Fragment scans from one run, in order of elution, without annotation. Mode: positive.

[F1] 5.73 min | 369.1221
73.0469, 49; 88.0772, 5; 91.0574, 20; 96.9712, 5;
129.9236, 6; 147.0655, 8; 149.0449, 97; 167.0555, 100;
225.0430, 17; 253.1415, 6; 253.9608, 8; 265.0201, 12;
266.9992, 23; 273.2894, 6; 281.0513, 11; 283.0305, 31;
299.0618, 83; 338.1456, 6

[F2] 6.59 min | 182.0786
55.0542, 8; 58.0287, 8; 60.0244, 9; 68.9947, 100;
78.0151, 10; 84.0808, 3; 90.0351, 12; 108.0256, 1;
110.0213, 5; 112.0369, 7; 115.0329, 1; 128.0320, 5;
140.0319, 68

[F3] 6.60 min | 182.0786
55.0542, 7; 58.0287, 8; 58.9958, 2; 60.0244, 10;
65.8947, 2; 66.0518, 2; 67.0103, 2; 68.9947, 100;
78.0151, 9; 84.0808, 3; 90.0350, 14; 110.0212, 5;
112.0369, 10; 119.0159, 2; 128.0319, 6; 132.0173, 2;
140.0319, 65; 154.0372, 2

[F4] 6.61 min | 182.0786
55.0542, 6; 58.0287, 5; 60.0244, 12; 68.9947, 100;
78.0151, 7; 90.0350, 16; 98.1164, 3; 110.0213, 5;
112.0370, 8; 124.1213, 4; 128.0321, 4; 140.0319, 54

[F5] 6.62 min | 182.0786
55.0542, 7; 55.9247, 4; 58.0287, 6; 60.0244, 12;
68.9947, 100; 78.0151, 8; 90.0350, 14; 98.9770, 4;
109.8701, 4; 110.0212, 6; 112.0369, 11; 128.0318, 5;
133.9484, 4; 140.0318, 51; 153.9651, 5

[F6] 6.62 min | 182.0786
55.0541, 6; 60.0244, 10; 68.0696, 3; 68.9947, 100;
73.9133, 3; 78.0151, 6; 90.0351, 15; 96.0837, 3;
110.0211, 7; 112.0369, 9; 128.0319, 4; 140.0318, 59

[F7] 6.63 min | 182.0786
52.0832, 4; 55.0542, 7; 58.0287, 7; 60.0244, 9;
68.9947, 100; 78.0151, 10; 88.0284, 3; 90.0350, 11;
106.1212, 3; 110.0212, 5; 112.0369, 10; 115.1286, 4;
123.8578, 3; 129.0578, 3; 140.0319, 49; 143.0506, 3;
165.0002, 3; 170.7956, 3

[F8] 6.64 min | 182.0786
55.0542, 6; 58.0287, 6; 60.0244, 10; 68.9947, 100;
78.0151, 8; 81.9101, 3; 90.0351, 11; 93.0979, 3;
99.8801, 3; 100.0796, 3; 110.0213, 4; 112.0368, 9;
121.1488, 3; 128.0320, 4; 140.0319, 63; 157.0220, 3;
164.0047, 3; 179.8837, 3

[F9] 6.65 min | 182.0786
55.0542, 6; 56.8944, 3; 58.0287, 5; 60.0244, 11;
68.9947, 100; 78.0151, 8; 79.9279, 2; 90.0350, 14;
93.9210, 2; 97.1182, 2; 110.0213, 4; 112.0368, 8;
128.0316, 2; 140.0319, 48; 149.0605, 2; 169.8141, 2

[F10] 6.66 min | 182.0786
55.0542, 7; 58.0287, 5; 58.9103, 2; 60.0244, 9;
63.9167, 3; 64.0343, 3; 68.9947, 100; 78.0151, 12;
82.8769, 2; 84.0809, 2; 90.0350, 15; 90.8585, 3;
101.9314, 2; 110.0213, 5; 112.0369, 10; 128.0320, 4;
140.0318, 54; 151.9393, 3

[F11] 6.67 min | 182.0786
55.0542, 9; 58.0287, 9; 60.0244, 8; 61.0522, 3;
68.9947, 100; 71.0536, 3; 73.9822, 3; 78.0151, 10;
82.0171, 3; 90.0350, 14; 110.0214, 7; 112.0368, 12;
120.0483, 3; 140.0319, 62; 145.1595, 4; 147.1540, 3;
167.8555, 3; 179.8855, 3

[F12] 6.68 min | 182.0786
55.0541, 13; 58.0287, 3; 60.0244, 8; 68.9947, 100;
78.0150, 7; 90.0351, 12; 108.0256, 3; 110.0212, 4;
112.0369, 9; 113.0235, 2; 124.0660, 2; 127.8937, 2;
128.0317, 4; 140.0319, 56; 158.8071, 2; 165.8336, 2

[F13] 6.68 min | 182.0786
55.0542, 9; 58.0287, 6; 60.0244, 12; 63.9939, 2;
68.9947, 100; 69.0898, 2; 70.8785, 2; 78.0151, 12;
84.0809, 3; 90.0351, 10; 110.0213, 3; 112.0369, 9;
115.9998, 3; 140.0319, 62; 144.8439, 3; 144.9129, 2;
146.0791, 3; 161.7992, 2

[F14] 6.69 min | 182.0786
55.0542, 10; 58.0287, 6; 60.0244, 9; 68.9947, 100;
78.0150, 10; 84.0809, 3; 90.0350, 13; 91.0699, 2;
98.1138, 2; 106.1194, 3; 110.0213, 4; 112.0369, 11;
128.0318, 5; 140.0319, 60; 147.0253, 3; 155.1952, 3;
172.8885, 3; 179.1596, 3

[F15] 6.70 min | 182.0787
55.0542, 9; 58.0287, 7; 60.0244, 15; 68.9947, 100;
69.9468, 2; 78.0150, 10; 78.8990, 3; 90.0350, 16;
110.0212, 6; 112.0368, 10; 128.0318, 5; 130.0030, 3;
140.0319, 68; 158.0767, 3; 158.9265, 3

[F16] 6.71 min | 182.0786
55.0542, 8; 55.9673, 3; 58.0287, 7; 60.0244, 12;
68.9947, 100; 78.0151, 9; 84.0807, 3; 90.0351, 12;
100.9167, 3; 110.0213, 6; 112.0369, 13; 128.0319, 6;
129.9437, 3; 136.9361, 3; 139.0271, 3; 140.0319, 61;
145.0426, 3; 164.1215, 3

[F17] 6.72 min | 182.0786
50.9877, 3; 55.0541, 9; 58.0287, 5; 60.0244, 11;
68.9947, 100; 78.0151, 5; 84.0808, 4; 90.0350, 14;
110.0211, 4; 112.0369, 13; 118.8582, 3; 128.0319, 3;
140.0319, 56; 145.8755, 3; 161.2083, 2; 172.9967, 2;
173.1897, 2

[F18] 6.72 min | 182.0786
55.0542, 8; 58.0287, 4; 60.0244, 14; 68.9947, 100;
78.0151, 8; 84.0809, 2; 90.0351, 12; 106.0092, 1;
110.0213, 4; 112.0369, 9; 114.0737, 2; 128.0319, 7;
139.1619, 2; 140.0319, 65; 140.9936, 2; 153.8469, 2;
178.9183, 2

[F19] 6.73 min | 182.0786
55.0542, 10; 58.0287, 8; 60.0244, 12; 68.0743, 2;
68.9947, 100; 73.0400, 2; 78.0150, 10; 84.0807, 3;
90.0350, 11; 91.9793, 2; 102.0221, 2; 110.0213, 4;
112.0369, 11; 128.0319, 4; 136.8991, 2; 140.0319, 63;
144.1876, 2; 155.8653, 2

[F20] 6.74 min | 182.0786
55.0541, 14; 58.0287, 6; 60.0244, 15; 68.9947, 100;
75.0864, 4; 78.0151, 9; 90.0350, 12; 103.1243, 5;
110.0212, 12; 110.9282, 5; 112.0368, 6; 115.9660, 4;
127.8723, 4; 140.0319, 73; 140.8423, 4

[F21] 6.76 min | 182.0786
52.0027, 3; 55.0542, 9; 58.0287, 8; 59.8998, 4;
60.0244, 10; 68.9947, 100; 78.0151, 7; 79.0668, 4;
90.0351, 11; 112.0370, 10; 113.0341, 4; 140.0319, 62

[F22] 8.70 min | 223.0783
65.0386, 13; 73.0469, 7; 75.0261, 3; 91.0574, 11;
93.0367, 5; 103.0544, 4; 115.9235, 3; 121.0285, 100;
121.0397, 27; 149.0598, 44; 153.8879, 3; 158.9637, 3;
165.0338, 4; 169.0680, 40; 182.9602, 5; 197.0996, 4

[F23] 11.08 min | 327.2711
55.0542, 45; 67.0543, 38; 69.0699, 68; 73.0469, 76;
75.0261, 100; 79.0543, 28; 81.0700, 42; 83.0856, 45;
91.0575, 29; 93.0367, 21; 93.0700, 26; 95.0856, 50;
97.0648, 14; 97.1013, 34; 107.0855, 16; 109.1011, 14;
121.1012, 21; 135.1170, 20

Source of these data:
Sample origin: Homo sapiens
Mass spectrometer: Q Exactive-GC Orbitrap-MS/MS
Preparation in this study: Plasma reference material analysed by GC-Orbitrap-MS (Q Exactive GC) with EI, PCI and NCI modes.
This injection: material: pooled plasma (NIST SRM 1950)
Title: HRGC-EI-MS HRGC-PCI-MS HRGC-NCI-MS oF NIST SRM 1950 Human Plasma
Keywords: metabolomics, chemical ionization, GC-MS, gas chromatography, high resolution, orbitrap
